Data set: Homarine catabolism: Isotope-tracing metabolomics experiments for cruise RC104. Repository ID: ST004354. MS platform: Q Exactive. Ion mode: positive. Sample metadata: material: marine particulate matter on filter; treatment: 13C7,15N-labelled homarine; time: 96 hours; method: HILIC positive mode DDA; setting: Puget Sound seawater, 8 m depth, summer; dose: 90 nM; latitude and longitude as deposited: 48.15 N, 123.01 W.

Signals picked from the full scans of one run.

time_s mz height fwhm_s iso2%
582 239.957 4.4e4 38 -
582 252.144 4.0e4 18 -
582 234.133 1.5e4 33 -
582 186.112 1.4e4 28 -
583 115.059 2.1e4 63 -
583 215.043 1.9e4 21 -
583 84.058 1.5e4 7 -
583 299.930 1.3e4 17 -
583 364.932 1.2e4 58 -
585 194.117 6.0e4 145 -
585 340.957 9.2e3 13 -
585 95.086 8.5e3 28 -
586 200.994 2.5e4 36 -
586 332.989 1.8e4 17 -
586 338.959 9.6e3 11 -
586 128.071 9.6e3 18 -
588 303.155 7.6e4 18 -
588 198.997 4.1e4 42 -
588 272.197 1.4e4 22 -
589 161.014 3.8e4 35 -
589 95.050 2.8e4 11 -
589 529.222 1.2e4 12 -
589 199.998 1.2e4 23 -
589 258.108 1.1e4 38 -
590 176.992 2.4e4 24 -
592 182.094 2.7e4 16 -
592 127.050 2.4e4 31 -
592 318.985 2.1e4 27 -
592 240.023 2.0e4 31 -
592 235.688 1.9e4 9 -
592 83.038 1.3e4 34 -
592 210.907 1.1e4 12 -
592 277.016 1.0e4 25 -
592 132.081 1.0e4 13 -
593 132.495 4.5e4 12 -
593 528.218 3.7e4 18 -
593 470.370 2.0e4 16 -
593 84.058 2.0e4 15 -
593 335.876 1.5e4 25 -
593 171.185 1.1e4 16 -
